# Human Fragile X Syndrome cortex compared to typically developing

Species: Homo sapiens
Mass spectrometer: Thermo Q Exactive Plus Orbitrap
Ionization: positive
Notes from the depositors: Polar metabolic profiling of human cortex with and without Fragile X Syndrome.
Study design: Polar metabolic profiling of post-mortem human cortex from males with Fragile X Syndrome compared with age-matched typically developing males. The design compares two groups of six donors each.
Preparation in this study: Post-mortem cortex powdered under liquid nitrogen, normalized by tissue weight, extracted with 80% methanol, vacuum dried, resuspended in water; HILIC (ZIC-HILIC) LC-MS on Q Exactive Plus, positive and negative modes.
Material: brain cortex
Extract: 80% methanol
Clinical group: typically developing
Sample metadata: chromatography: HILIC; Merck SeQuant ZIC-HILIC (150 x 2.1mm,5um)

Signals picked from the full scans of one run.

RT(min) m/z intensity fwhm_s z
6.65 217.118 1.6e6 32 -
6.65 631.123 1.0e6 14 1
6.67 152.057 5.1e6 9 -
6.67 74.097 3.0e6 11 -
6.72 144.982 2.0e6 10 -
6.76 306.081 4.6e6 23 1
6.76 322.055 2.5e6 24 1
6.79 284.099 4.0e6 20 1
6.79 199.092 2.7e6 20 1
6.79 176.128 9.6e5 17 1
6.81 152.057 7.8e6 11 1
6.84 114.067 2.9e6 14 -
6.84 132.102 1.5e6 69 -
6.84 233.149 8.6e5 19 -
6.86 116.071 2.5e8 11 1
6.86 198.089 4.0e7 20 -
6.86 162.112 2.5e7 6 -
6.86 70.066 1.7e7 11 1
6.86 163.053 5.0e6 10 -
6.86 136.076 4.4e6 7 -
6.86 241.154 1.6e6 26 1
6.86 189.123 1.1e6 20 1
6.86 119.049 1.1e6 7 -
6.86 117.068 9.1e5 23 -
6.88 206.102 4.2e6 29 1
6.91 157.079 1.8e6 4 -
6.91 147.044 1.2e6 7 -
6.91 185.111 8.5e5 7 -
6.93 116.071 2.3e8 9 1
6.93 114.066 2.6e6 7 -
6.96 163.053 6.0e6 6 -
6.96 91.055 1.6e6 9 -
6.98 70.066 1.4e7 13 -
7.00 117.074 8.9e6 6 -
7.00 276.144 2.0e6 24 1
7.03 91.055 2.1e6 12 1
7.03 146.165 8.3e5 89 -
7.05 182.081 2.5e7 16 1
7.05 136.076 1.0e7 16 1
7.05 165.055 8.7e6 16 1
7.05 163.053 6.7e6 26 -
7.05 123.044 4.0e6 16 1
7.05 119.049 2.5e6 16 1
7.05 147.044 2.4e6 12 1
7.05 229.155 2.0e6 17 1
7.05 95.050 9.9e5 16 -
7.08 157.079 1.6e6 6 -
7.08 213.098 1.5e6 127 -
7.08 215.154 1.1e6 6 -
7.08 250.051 8.2e5 52 -
7.10 162.112 2.0e8 9 -
7.10 146.118 9.0e6 9 -
7.10 173.092 4.4e6 9 -
7.12 114.066 3.0e6 12 -
7.12 88.076 3.0e6 9 -
7.12 122.081 1.8e6 9 -
7.12 371.113 1.6e6 17 1
7.12 72.081 1.3e6 48 -
7.12 217.155 1.2e6 17 -
7.15 175.058 2.0e6 14 1
7.17 307.065 1.6e6 19 1
7.20 162.112 2.8e8 13 1
7.20 74.097 5.3e6 39 -
7.20 160.133 5.2e6 19 1
7.20 153.041 3.1e6 17 1
7.22 146.118 1.4e7 14 1
7.22 385.128 3.7e6 17 1
7.22 285.083 1.4e6 16 1
7.22 163.110 1.2e6 16 -
7.22 102.092 9.8e5 19 -
7.29 173.092 7.8e6 17 1
7.29 162.118 1.7e6 16 -
7.29 244.129 1.2e6 22 1
7.41 149.023 9.7e5 49 -
7.44 203.103 1.6e6 19 -
7.46 104.071 3.8e6 22 1
7.48 98.985 1.7e6 43 -
7.48 269.040 1.5e6 16 1
7.48 299.171 1.4e6 17 1
7.48 149.129 8.7e5 17 -
7.51 262.128 5.5e6 17 1
7.51 247.058 5.3e6 15 1
7.53 114.066 2.6e6 32 -
7.53 123.055 1.7e6 43 -
7.58 88.076 3.1e6 35 -
7.58 254.069 2.1e6 17 1
7.61 122.027 2.1e6 16 1
7.63 170.092 4.6e6 16 1
7.63 351.158 9.2e5 17 -
7.63 124.087 8.5e5 19 -
7.65 255.145 2.1e6 24 1
7.68 205.068 8.4e6 13 1
7.70 314.084 8.7e5 17 1
7.70 277.096 8.6e5 16 -
7.73 191.103 3.3e6 14 1
7.75 118.086 7.0e6 6 -
7.75 156.077 5.2e6 7 -
7.75 110.072 2.0e6 7 -
7.77 274.092 3.6e6 16 1
7.77 247.140 2.8e6 17 1
7.77 296.066 1.1e6 19 -
7.80 280.092 4.5e6 20 1
7.80 336.087 3.6e6 16 1
7.80 133.080 2.9e6 4 -
7.80 203.223 8.5e5 94 1
7.82 176.092 3.7e6 14 1
7.82 88.076 2.5e6 14 -
7.82 157.080 1.8e6 17 -
7.82 292.103 1.3e6 16 1
7.85 104.107 1.5e7 9 1
7.85 258.121 2.6e6 17 -
7.85 310.113 1.4e6 14 -
7.87 275.160 2.2e6 13 1
7.87 259.107 1.6e6 19 -
7.87 125.000 1.2e6 20 -
7.89 258.110 4.6e8 20 1
7.89 133.074 7.1e6 6 -
7.89 118.086 6.1e6 23 -
7.89 102.055 2.5e6 9 -
7.92 156.077 1.8e7 13 -
7.92 120.066 8.8e6 11 1
7.92 110.072 5.8e6 13 1
7.92 184.073 2.4e6 21 -
7.92 74.061 2.3e6 14 -
7.92 105.111 9.3e5 14 -
7.94 258.099 3.2e6 19 -
7.94 258.128 1.1e6 20 -
7.94 343.164 8.4e5 16 -
7.96 515.213 8.1e6 13 1
7.96 132.071 7.5e6 13 -
7.96 362.083 2.6e6 20 1
7.96 284.106 2.2e6 20 -
7.96 768.122 8.6e5 23 -
7.99 262.102 1.1e6 14 -
8.01 389.179 9.7e6 16 1
8.01 348.070 3.7e6 28 -
8.04 133.074 1.6e7 9 -
8.04 114.066 1.2e7 11 -
8.08 132.085 3.4e6 26 -
8.08 132.067 3.0e6 10 -
8.11 133.074 1.9e7 6 1
8.11 132.081 1.1e7 21 -
8.11 132.029 2.0e6 14 -
8.13 132.072 1.4e7 30 -
8.15 132.066 3.0e6 10 -
8.15 132.069 2.9e6 16 -
8.15 132.127 2.0e6 16 -
8.18 90.055 4.3e7 28 1
8.18 130.050 4.1e6 6 -
8.20 132.077 1.9e9 28 1
8.20 263.146 2.6e7 18 1
8.20 114.066 2.0e7 16 -
8.20 84.045 1.9e6 6 -
8.20 136.048 8.8e5 17 -
8.23 525.285 1.1e6 13 -
8.23 154.059 9.9e5 11 -
8.25 132.093 4.9e6 7 -
8.25 132.063 3.8e6 11 -
8.25 132.027 1.8e6 14 -
8.25 132.089 1.8e6 24 -
8.25 115.051 1.1e6 27 -
8.27 147.076 3.7e7 6 -
8.27 132.082 1.3e7 23 -
8.27 132.125 1.9e6 21 -
8.27 115.070 1.1e6 30 -
8.32 126.022 2.9e6 6 -
8.32 130.069 1.2e6 14 -
8.34 84.045 1.9e7 7 -
8.34 132.083 9.8e6 20 -
8.34 361.165 8.2e5 10 -
8.34 169.058 8.1e5 13 -
8.39 129.066 3.6e7 14 1
8.39 83.061 5.2e6 13 -
8.39 186.106 9.1e5 13 -
8.39 130.045 9.0e5 6 -
8.41 230.096 4.0e6 16 1
8.41 101.071 3.3e6 7 -
8.41 147.070 1.1e6 7 -
8.46 147.076 1.6e8 13 1
8.46 130.050 1.5e8 16 1
8.46 84.045 3.5e7 4 1
8.46 148.080 9.3e6 13 1
8.46 131.053 8.1e6 14 1
8.46 146.092 6.4e6 16 1
8.49 101.071 3.8e6 9 1
8.49 148.073 1.4e6 14 -
8.49 185.111 9.4e5 9 -
8.51 84.045 3.4e7 11 1
8.51 126.022 2.6e7 14 1
8.51 261.144 6.4e6 20 1
8.51 172.060 1.3e6 17 -
8.51 147.071 1.0e6 6 -
8.53 256.093 9.4e6 21 -
8.53 118.086 5.7e6 18 -
8.53 190.071 4.0e6 17 1
8.56 87.045 1.9e7 7 -
8.56 86.061 1.6e7 6 -
8.56 132.073 2.6e6 4 -
8.58 104.071 5.7e7 7 -
8.58 134.045 2.5e6 6 -
8.58 102.055 2.0e6 11 -
8.58 251.069 1.5e6 21 -
8.60 257.096 1.1e6 20 -
8.65 133.080 4.7e6 10 -
8.65 110.072 2.5e6 20 -
8.65 264.119 9.6e5 20 -
8.67 87.045 3.9e7 7 1
8.67 179.048 1.2e6 21 -
8.70 308.091 3.8e7 24 1
8.72 86.061 3.6e7 20 -
8.72 105.074 4.8e6 21 1
8.72 98.985 1.4e6 17 -
8.72 384.114 9.3e5 27 1
8.72 227.114 9.0e5 21 -
8.75 104.071 1.0e8 13 1
8.75 87.044 4.4e7 16 1
8.75 330.073 1.3e6 18 -
8.77 86.061 3.5e7 6 1
8.77 116.034 1.0e6 11 -
8.79 262.050 2.7e6 30 -
8.79 184.065 1.2e6 17 -
8.82 106.050 2.4e6 16 -
8.84 216.063 1.8e7 21 1
8.86 198.052 2.8e6 24 1
8.86 367.139 2.7e6 17 1
8.86 86.097 1.3e6 10 -
8.86 431.119 1.1e6 14 -
8.89 106.050 2.6e6 14 -
8.89 125.000 1.4e6 21 -
8.89 238.045 1.1e6 21 -
8.89 185.071 9.7e5 23 -
8.91 184.073 2.5e8 24 1
8.91 148.060 1.1e8 24 1
8.91 102.055 8.8e6 24 -
8.91 178.123 1.9e6 28 1
8.93 131.053 2.6e6 17 -
8.93 424.195 1.2e6 16 1
8.96 84.045 2.4e7 17 -
8.96 176.055 1.9e7 25 1
8.96 159.076 1.9e7 8 -
8.96 158.045 1.0e7 25 1
8.96 88.040 5.7e6 17 1
8.96 116.034 2.1e6 11 -
8.96 83.061 1.8e6 10 -
8.96 766.775 9.6e5 11 -
8.98 712.078 1.3e6 13 -
8.98 198.037 1.3e6 25 -
9.00 74.024 1.0e6 11 -
9.00 184.084 9.3e5 17 -
9.03 134.045 2.1e7 28 1
9.03 88.040 5.6e6 11 1
9.03 116.034 2.4e6 6 -
9.03 83.061 2.1e6 13 -
9.03 113.071 2.1e6 20 -
9.03 712.150 1.1e6 18 -
9.03 766.699 8.8e5 18 -
9.05 159.076 2.3e7 11 1
9.05 176.103 2.0e7 18 1
9.05 93.045 1.7e6 20 -
9.05 115.087 9.2e5 20 -
9.07 156.077 1.4e8 20 1
9.07 241.129 7.2e7 18 1
9.07 110.072 3.8e7 20 1
9.07 223.119 1.1e7 20 1
9.07 157.074 1.6e6 18 -
9.07 118.061 1.3e6 17 -
9.07 95.061 1.2e6 20 -
9.10 224.103 3.1e6 20 1
9.10 116.071 8.3e5 27 -
9.12 98.985 4.7e6 27 -
9.12 242.126 1.1e6 20 -
9.12 74.024 8.5e5 13 -
9.15 489.114 2.9e6 18 1
9.15 173.021 2.3e6 23 -
9.15 428.036 1.3e6 21 1
9.24 118.086 6.4e6 57 -
9.24 147.076 4.0e6 27 -
9.24 215.103 2.1e6 17 -
9.26 232.129 2.7e7 17 1
9.26 245.113 2.4e6 19 1
9.26 276.119 2.1e6 16 1
9.26 275.052 1.0e6 19 -
9.29 275.135 1.4e6 19 -
9.29 192.032 1.1e6 24 -
9.31 212.087 9.4e5 22 2
9.34 114.066 2.6e6 99 -
9.39 261.156 9.5e5 14 1
9.41 88.076 2.8e6 80 -
9.43 191.139 2.1e6 12 1
9.48 241.031 1.6e6 19 1
9.48 231.098 1.4e6 19 1
9.51 271.105 3.3e6 19 1
9.53 137.046 9.4e5 23 -
9.58 142.026 4.0e6 19 1
9.63 132.077 7.3e6 16 -
9.63 230.102 1.4e6 19 1
9.65 247.129 1.4e7 19 1
9.70 144.982 1.3e6 16 -
9.75 104.107 1.4e7 4 -
9.77 233.149 9.9e5 20 -
9.79 335.073 2.4e6 19 1
9.82 134.027 1.5e6 19 -
9.84 223.075 2.1e7 19 1
9.84 233.113 2.0e7 19 1
9.84 216.087 3.1e6 19 1
9.84 88.022 1.5e6 23 -
9.84 621.444 9.9e5 27 -
9.84 621.318 9.2e5 26 2
9.86 74.097 4.1e6 101 -
9.86 709.934 1.2e6 34 -
9.89 710.077 1.2e6 37 -
9.89 712.006 1.0e6 7 -
9.91 104.107 3.6e8 7 1
9.94 260.197 1.2e6 16 1
10.01 104.103 4.9e6 11 1
10.01 710.220 1.3e6 34 -
10.05 104.107 7.3e8 17 1
10.05 105.111 4.3e7 10 1
10.05 203.053 9.5e6 11 1
10.05 205.155 1.4e6 23 1
10.05 709.791 9.3e5 40 -
10.10 104.104 6.1e6 18 1
10.10 176.038 1.5e6 16 1
10.10 104.098 1.2e6 11 -
10.13 148.060 1.1e7 7 -
10.13 104.113 1.4e6 27 -
10.15 104.104 5.1e6 21 1
10.15 104.100 1.8e6 6 -
10.15 104.120 1.1e6 10 -
10.15 104.115 1.0e6 21 -
10.17 327.080 1.4e7 14 1
10.17 343.054 2.7e6 16 1
10.20 631.170 4.1e6 23 1
10.20 104.118 1.3e6 9 -
10.22 308.127 3.2e6 20 1
10.24 712.007 8.2e5 9 -
10.27 104.107 5.8e8 11 -
10.27 132.077 6.9e6 6 1
10.27 364.065 1.9e6 23 1
10.29 118.086 3.7e6 7 -
10.29 427.095 2.5e6 23 -
10.34 105.111 1.8e7 6 -
10.34 350.155 7.0e6 19 1
10.34 710.077 9.6e5 16 -
10.36 287.087 1.6e6 19 1
10.36 709.934 9.8e5 22 -
10.39 305.098 3.5e7 21 1
10.39 148.060 2.0e7 21 1
10.39 84.045 2.5e6 26 -
10.39 158.045 8.8e5 20 -
10.41 366.150 1.2e7 19 1
10.41 175.144 5.1e6 20 1
10.48 118.086 5.0e6 13 -
10.48 277.103 2.1e6 27 -
10.58 262.092 1.1e6 17 1
10.60 203.150 1.1e7 19 1
10.60 118.086 5.8e6 15 -
10.70 88.076 2.9e6 39 -
10.75 260.197 2.5e6 20 1
10.77 122.089 2.1e6 20 -
10.82 104.107 2.1e7 15 -
10.82 118.086 5.8e6 29 -
10.82 132.077 3.6e6 25 -
10.82 613.159 9.5e5 20 1
10.92 88.076 3.1e6 68 -
11.11 444.031 1.0e6 22 1
11.16 933.775 1.2e6 29 -
11.16 988.525 9.1e5 25 -
11.18 933.719 1.4e6 25 -
11.18 988.466 8.1e5 28 -
11.21 157.079 1.9e6 6 1
11.21 155.154 1.5e6 13 1
11.21 988.643 1.2e6 26 -
11.21 988.584 1.1e6 29 -
11.21 933.886 1.1e6 29 1
11.21 215.154 1.0e6 6 1
11.21 933.942 1.0e6 26 -
11.21 988.702 9.9e5 31 1
11.21 185.111 8.7e5 6 -
11.23 933.830 1.2e6 26 -
11.23 988.761 1.1e6 25 -
11.23 933.664 1.0e6 23 -
11.31 988.820 9.0e5 28 1
11.33 189.160 2.1e6 19 1
11.40 118.086 4.6e6 12 -
11.50 218.150 1.7e6 20 1
11.57 116.071 2.6e6 22 -
11.57 133.097 2.4e6 20 -
11.79 189.135 8.4e5 20 -
11.86 161.128 1.4e7 13 1
11.86 144.102 6.2e6 23 1
11.86 118.086 5.1e6 28 -
11.89 115.081 1.3e6 20 -
11.89 72.081 9.9e5 31 -
12.47 147.113 2.6e7 9 -
12.47 84.081 7.6e6 9 -
12.52 232.165 1.8e7 23 1
12.52 214.155 9.6e5 22 1
12.57 246.181 4.1e6 23 1
12.59 147.113 3.5e7 17 1
